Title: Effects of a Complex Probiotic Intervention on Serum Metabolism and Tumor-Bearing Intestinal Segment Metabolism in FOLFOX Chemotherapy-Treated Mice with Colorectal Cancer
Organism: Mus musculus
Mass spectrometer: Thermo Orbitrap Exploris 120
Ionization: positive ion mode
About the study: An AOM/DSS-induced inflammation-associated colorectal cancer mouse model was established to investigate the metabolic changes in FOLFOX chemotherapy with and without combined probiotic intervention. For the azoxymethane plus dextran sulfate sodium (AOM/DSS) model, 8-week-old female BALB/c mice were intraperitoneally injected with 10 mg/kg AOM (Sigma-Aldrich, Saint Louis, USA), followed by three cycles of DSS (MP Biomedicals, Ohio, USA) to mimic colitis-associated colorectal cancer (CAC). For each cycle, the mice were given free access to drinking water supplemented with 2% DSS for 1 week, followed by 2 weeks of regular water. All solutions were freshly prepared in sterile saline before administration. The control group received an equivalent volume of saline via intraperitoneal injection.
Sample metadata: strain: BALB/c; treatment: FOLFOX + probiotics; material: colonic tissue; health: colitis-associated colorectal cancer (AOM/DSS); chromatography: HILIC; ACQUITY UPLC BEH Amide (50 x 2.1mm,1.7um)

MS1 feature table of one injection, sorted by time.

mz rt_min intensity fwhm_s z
185.959 2.78 5.4e5 2 -
117.102 2.78 4.0e5 8 -
155.067 2.78 1.5e5 11 -
347.007 2.78 1.3e5 10 -
88.050 2.78 1.3e5 12 -
159.113 2.78 1.3e5 19 -
71.060 2.78 1.2e5 14 -
110.071 2.78 8.9e4 7 -
84.081 2.79 1.1e6 14 -
148.097 2.79 2.4e5 8 -
162.076 2.79 2.3e5 4 -
168.090 2.79 2.2e5 3 -
87.055 2.79 1.9e5 12 -
128.126 2.79 1.1e5 14 -
238.191 2.79 8.7e4 17 -
275.277 2.79 7.7e4 14 -
228.109 2.80 1.1e6 3 -
202.118 2.80 9.1e5 12 1
99.092 2.80 8.6e5 14 -
273.006 2.80 8.4e5 7 -
103.123 2.80 7.9e5 10 -
122.081 2.80 5.6e5 14 -
303.145 2.80 5.2e5 7 1
205.118 2.80 5.2e5 5 -
163.978 2.80 4.6e5 7 -
101.071 2.80 3.9e5 13 -
246.133 2.80 3.8e5 4 -
156.077 2.80 3.0e5 5 -
291.016 2.80 3.0e5 6 -
284.099 2.80 2.7e5 10 -
140.118 2.80 2.6e5 15 -
203.150 2.80 1.9e5 7 -
286.176 2.80 1.8e5 5 -
792.046 2.80 1.8e5 3 1
148.060 2.80 1.7e5 18 -
324.528 2.80 1.5e5 4 -
132.077 2.80 1.5e5 12 -
331.234 2.80 1.5e5 7 -
157.097 2.80 1.4e5 12 -
216.134 2.80 1.3e5 16 -
134.117 2.80 1.2e5 4 -
171.076 2.80 1.1e5 5 -
90.111 2.80 1.0e5 13 -
115.123 2.80 9.7e4 13 -
249.039 2.80 9.6e4 7 -
268.104 2.80 9.4e4 16 -
160.181 2.80 9.3e4 10 -
165.138 2.80 8.8e4 14 -
263.175 2.80 8.1e4 14 -
518.092 2.81 1.1e6 3 -
574.558 2.81 9.2e5 3 2
270.010 2.81 7.2e5 3 -
699.574 2.81 6.5e5 3 -
127.021 2.81 6.4e5 3 -
664.030 2.81 6.3e5 4 1
396.022 2.81 5.9e5 4 -
575.556 2.81 5.8e5 3 2
108.011 2.81 5.7e5 3 -
582.546 2.81 5.5e5 3 1
520.039 2.81 5.2e5 3 1
457.531 2.81 5.2e5 3 1
789.046 2.81 5.1e5 3 1
637.065 2.81 5.0e5 3 -
700.573 2.81 4.8e5 3 -
190.082 2.81 4.7e5 3 -
246.144 2.81 4.5e5 3 -
645.053 2.81 4.4e5 3 1
512.050 2.81 4.1e5 3 -
147.113 2.81 4.0e5 7 -
395.525 2.81 3.8e5 3 -
656.043 2.81 3.8e5 3 2
898.082 2.81 3.7e5 3 1
585.550 2.81 3.6e5 3 -
638.064 2.81 3.5e5 3 -
718.552 2.81 3.5e5 3 -
762.079 2.81 3.5e5 3 -
332.517 2.81 3.4e5 3 -
914.060 2.81 3.2e5 3 -
525.033 2.81 3.1e5 4 -
719.550 2.81 3.1e5 3 -
1023.102 2.81 3.0e5 3 -
593.535 2.81 2.9e5 3 1
781.057 2.81 2.8e5 3 -
710.563 2.81 2.7e5 3 2
711.561 2.81 2.7e5 3 -
127.019 2.81 2.5e5 3 -
524.036 2.81 2.5e5 4 -
586.547 2.81 2.5e5 3 -
513.049 2.81 2.4e5 3 -
520.088 2.81 2.3e5 2 -
782.057 2.81 2.3e5 3 -
843.566 2.81 2.3e5 3 1
223.006 2.81 2.2e5 6 -
242.150 2.81 2.2e5 3 -
907.072 2.81 2.2e5 3 -
906.073 2.81 2.0e5 3 -
129.138 2.81 2.0e5 36 -
393.077 2.81 1.8e5 3 -
243.134 2.81 1.6e5 3 -
306.994 2.81 1.5e5 5 -
88.039 2.81 1.4e5 4 -
648.557 2.81 1.4e5 3 -
92.071 2.81 1.2e5 16 -
271.007 2.81 1.1e5 3 -
397.021 2.81 1.1e5 3 -
586.049 2.81 1.0e5 3 -
854.554 2.81 1.0e5 3 1
167.081 2.81 9.4e4 16 -
184.180 2.81 8.5e4 16 -
150.112 2.81 7.9e4 14 -
208.155 2.81 7.9e4 14 -
539.019 2.83 1.0e6 4 1
148.004 2.83 9.4e5 7 -
207.028 2.83 4.9e5 8 -
207.080 2.83 3.4e5 3 -
531.024 2.83 2.2e5 3 1
92.016 2.83 2.0e5 10 -
174.160 2.83 1.7e5 17 -
100.076 2.83 1.5e5 14 -
125.071 2.83 1.4e5 13 -
667.033 2.83 1.3e5 4 -
153.088 2.83 1.2e5 16 -
461.526 2.83 1.2e5 3 -
371.265 2.83 9.8e4 8 -
139.123 2.83 9.2e4 40 -
113.071 2.83 8.8e4 13 -
196.144 2.83 8.2e4 15 -
272.099 2.83 7.8e4 16 -
158.173 2.83 7.8e4 11 -
288.983 2.84 9.1e5 7 -
274.165 2.84 7.0e5 3 -
168.043 2.84 6.6e5 3 -
152.070 2.84 4.2e5 14 -
304.198 2.84 3.5e5 4 -
316.029 2.84 2.9e5 6 -
811.024 2.84 2.1e5 5 -
670.035 2.84 1.9e5 5 -
142.086 2.84 1.9e5 13 -
275.003 2.84 1.8e5 6 -
215.223 2.84 1.1e5 12 -
273.019 2.84 1.0e5 4 -
163.969 2.84 9.1e4 8 -
420.002 2.85 3.6e5 5 1
232.041 2.85 2.8e5 8 -
686.009 2.85 2.7e5 5 -
457.959 2.85 1.3e5 5 -
451.953 2.85 1.3e5 7 -
412.000 2.85 1.0e5 5 -
290.979 2.85 7.6e4 3 -
310.965 2.86 4.8e5 6 -
435.977 2.86 3.0e5 7 -
420.015 2.86 2.9e5 4 -
326.939 2.86 2.1e5 8 -
141.138 2.86 1.3e5 14 -
128.143 2.86 1.3e5 38 -
441.982 2.86 1.2e5 4 -
304.996 2.86 1.1e5 6 -
227.223 2.86 1.0e5 12 -
376.991 2.86 8.5e4 5 -
312.960 2.86 8.3e4 3 -
392.966 2.86 8.2e4 5 -
328.054 2.86 7.8e4 3 -
193.133 2.86 6.5e4 6 -
243.101 2.87 3.3e5 3 -
493.130 2.87 3.1e5 3 -
157.083 2.87 2.7e5 19 -
294.988 2.87 2.7e5 8 -
253.067 2.87 2.1e5 2 -
295.000 2.87 1.8e5 5 -
325.162 2.87 1.6e5 6 -
263.061 2.87 1.6e5 5 -
143.118 2.87 1.6e5 5 -
159.027 2.87 1.4e5 6 -
159.162 2.87 1.2e5 34 -
261.946 2.87 9.7e4 6 -
279.038 2.87 8.9e4 5 -
158.173 2.87 7.3e4 5 -
169.986 2.88 1.0e6 7 -
185.959 2.88 6.1e5 7 -
265.070 2.88 4.2e5 3 -
219.097 2.88 2.1e5 4 -
287.052 2.88 1.9e5 3 -
200.077 2.88 1.8e5 3 -
316.982 2.88 1.6e5 5 -
241.103 2.88 1.3e5 3 -
130.050 2.88 1.0e5 13 -
200.176 2.88 9.8e4 14 -
348.930 2.88 9.1e4 4 -
115.069 2.88 7.7e4 6 -
307.044 2.88 7.6e4 3 -
267.067 2.88 7.2e4 3 -
98.096 2.88 7.1e4 6 -
193.144 2.88 6.5e4 6 -
160.097 2.89 1.0e6 10 -
229.994 2.89 3.8e5 8 1
245.972 2.89 3.6e5 8 -
222.059 2.89 2.4e5 5 -
332.956 2.89 2.1e5 5 -
327.972 2.89 1.3e5 8 -
395.941 2.89 1.2e5 4 -
181.083 2.89 1.0e5 6 -
304.061 2.89 8.2e4 4 -
201.026 2.89 8.1e4 6 -
165.060 2.89 8.1e4 6 -
126.054 2.89 7.5e4 7 -
313.162 2.89 7.1e4 3 -
311.997 2.90 1.4e5 6 -
289.973 2.90 1.3e5 5 -
387.983 2.90 1.2e5 6 -
270.937 2.90 1.0e5 4 -
123.040 2.90 1.0e5 10 -
212.102 2.90 9.2e4 3 -
248.946 2.90 8.6e4 5 -
411.916 2.90 7.4e4 4 -
346.923 2.90 6.9e4 4 -
343.948 2.90 6.7e4 4 -
380.047 2.90 6.6e4 3 -
274.187 2.92 5.8e5 6 1
180.978 2.92 4.9e5 8 -
232.154 2.92 2.5e5 4 -
316.186 2.92 1.5e5 4 -
195.122 2.92 7.0e4 6 -
286.911 2.92 6.5e4 4 -
119.118 2.93 7.2e5 6 -
98.071 2.93 6.7e5 14 -
106.086 2.93 6.6e5 4 -
168.025 2.93 5.7e5 8 -
247.004 2.93 4.2e5 6 -
164.109 2.93 1.7e5 10 -
144.982 2.93 1.7e5 18 -
188.128 2.93 1.4e5 4 -
330.947 2.93 9.3e4 4 -
254.963 2.93 8.2e4 3 -
372.006 2.93 7.0e4 4 -
276.180 2.94 1.0e6 3 -
184.003 2.94 7.3e5 8 -
318.191 2.94 3.6e5 3 -
309.138 2.94 3.4e5 6 -
240.003 2.94 2.8e5 8 -
197.992 2.94 2.6e5 6 -
322.990 2.94 2.5e5 6 -
223.041 2.94 2.0e5 8 -
142.976 2.94 2.0e5 7 -
338.966 2.94 1.6e5 8 -
101.107 2.94 1.3e5 12 -
404.991 2.94 1.1e5 5 -
246.145 2.95 3.8e5 4 -
265.052 2.95 3.1e5 6 -
145.133 2.95 2.2e5 16 -
281.029 2.95 2.0e5 7 -
239.019 2.95 1.8e5 7 -
209.052 2.95 1.5e5 6 -
141.983 2.95 9.8e4 10 -
170.023 2.95 8.5e4 7 -
169.097 2.95 8.2e4 10 -
130.086 2.96 1.1e6 3 -
239.087 2.96 1.0e6 3 -
226.105 2.96 9.3e5 3 -
145.049 2.96 9.0e5 3 -
220.043 2.96 8.1e5 3 -
85.028 2.96 6.6e5 3 -
144.102 2.96 5.4e5 3 -
216.072 2.96 4.0e5 3 -
206.077 2.96 3.5e5 5 -
100.113 2.96 3.4e5 3 -
107.967 2.96 3.3e5 6 -
318.021 2.96 2.8e5 3 -
302.046 2.96 2.5e5 3 -
378.032 2.96 2.5e5 3 -
200.059 2.96 1.9e5 3 -
161.128 2.96 1.7e5 3 -
344.981 2.96 1.7e5 6 -
160.045 2.96 1.7e5 4 -
169.026 2.96 1.2e5 3 -
155.118 2.96 1.2e5 38 -
438.378 2.96 1.1e5 4 -
255.065 2.97 4.1e5 3 -
222.055 2.97 2.5e5 3 -
323.039 2.97 2.1e5 3 -
85.027 2.97 2.0e5 3 -
313.057 2.97 1.8e5 3 -
540.447 2.97 1.8e5 4 -
84.064 2.97 1.7e5 19 -
452.394 2.97 1.6e5 3 -
355.155 2.97 1.2e5 6 -
146.980 2.97 9.5e4 10 -
114.055 2.97 8.8e4 6 -
245.124 2.99 5.1e5 4 -
262.979 2.99 3.4e5 8 -
274.049 2.99 3.1e5 8 -
123.941 2.99 2.6e5 6 -
198.160 2.99 2.1e5 4 -
333.997 2.99 1.9e5 3 -
200.103 2.99 1.6e5 4 -
144.927 2.99 1.5e5 6 -
329.031 2.99 1.5e5 6 -
197.139 2.99 1.4e5 6 -
363.931 2.99 8.9e4 4 -
360.955 3.00 4.7e5 2 -
201.934 3.00 3.4e5 5 -
141.066 3.01 7.7e5 3 -
242.079 3.01 5.7e5 5 -
254.161 3.01 3.3e5 3 -
191.982 3.02 6.0e5 3 -
196.952 3.02 5.7e5 7 -
195.881 3.02 5.3e5 13 -
120.966 3.02 3.3e5 5 -
477.738 3.02 3.1e5 9 -
417.736 3.02 1.9e5 9 -
193.997 3.02 1.5e5 3 -
141.913 3.02 1.4e5 18 -
233.078 3.02 1.4e5 7 -
197.879 3.02 1.3e5 12 -
215.223 3.02 1.2e5 23 -
375.803 3.02 1.1e5 10 -
488.808 3.02 1.1e5 8 -
227.175 3.02 1.0e5 4 -
193.961 3.02 9.6e4 3 -
539.738 3.02 8.3e4 8 -
432.895 3.02 8.3e4 10 -
398.788 3.02 7.8e4 9 -
400.768 3.02 7.7e4 10 -
492.882 3.02 6.7e4 3 -
412.764 3.03 9.7e5 5 -
372.829 3.03 9.4e5 3 -
392.906 3.03 6.5e5 5 -
316.920 3.03 6.3e5 3 -
292.881 3.03 5.3e5 3 -
274.852 3.03 4.5e5 3 -
350.895 3.03 4.1e5 5 -
474.906 3.03 4.1e5 9 1
414.762 3.03 4.0e5 5 -
470.806 3.03 3.8e5 2 -
428.795 3.03 3.1e5 3 -
374.827 3.03 3.0e5 2 -
738.654 3.03 2.9e5 4 1
156.042 3.03 2.9e5 5 -
472.784 3.03 2.9e5 3 -
274.909 3.03 2.8e5 3 -
374.808 3.03 2.8e5 3 -
636.719 3.03 2.8e5 4 1
338.832 3.03 2.7e5 5 -
192.906 3.03 2.6e5 3 -
140.047 3.03 2.3e5 4 -
112.895 3.03 2.3e5 7 -
238.913 3.03 2.3e5 3 -
416.864 3.03 2.2e5 10 -
140.936 3.03 2.2e5 3 -
536.764 3.03 2.0e5 5 -
476.763 3.03 2.0e5 4 -
490.883 3.03 2.0e5 5 -
396.790 3.03 1.9e5 11 -
622.725 3.03 1.9e5 10 -
574.719 3.03 1.8e5 3 -
612.817 3.03 1.8e5 7 -
540.741 3.03 1.7e5 4 -
220.941 3.03 1.7e5 3 -
432.841 3.03 1.7e5 9 -
572.883 3.03 1.7e5 8 -
774.631 3.03 1.6e5 3 1
98.926 3.03 1.5e5 4 -
514.841 3.03 1.5e5 9 -
394.904 3.03 1.5e5 4 -
672.695 3.03 1.5e5 3 -
292.854 3.03 1.4e5 10 -
166.950 3.03 1.4e5 3 -
313.899 3.03 1.3e5 5 -
237.978 3.03 1.3e5 8 -
276.850 3.03 1.3e5 3 -
237.892 3.03 1.3e5 4 -
122.924 3.03 1.2e5 3 -
550.676 3.03 1.1e5 3 -
356.778 3.03 1.1e5 11 -
552.652 3.03 1.1e5 3 -
579.693 3.03 1.1e5 7 -
812.586 3.03 1.1e5 3 -
816.566 3.03 1.0e5 3 -
614.816 3.03 1.0e5 7 -
293.858 3.03 9.9e4 10 -
436.726 3.03 9.9e4 9 -
418.862 3.03 9.5e4 7 -
352.894 3.03 9.3e4 4 -
475.760 3.03 9.2e4 8 -
388.720 3.03 8.9e4 6 -
164.128 3.03 8.7e4 6 -
279.824 3.03 8.5e4 10 -
440.785 3.03 8.4e4 3 -
380.924 3.03 8.3e4 3 -
516.839 3.03 8.1e4 7 -
430.766 3.03 7.4e4 5 -
554.776 3.03 7.1e4 5 -
458.790 3.03 7.0e4 10 -
472.830 3.03 6.9e4 3 -
547.360 3.03 6.9e4 3 -
71.060 3.03 6.5e4 18 -
471.705 3.03 6.3e4 7 -
476.744 3.04 1.1e6 5 -
638.699 3.04 1.0e6 5 1
180.871 3.04 9.7e5 5 -
376.787 3.04 9.1e5 5 -
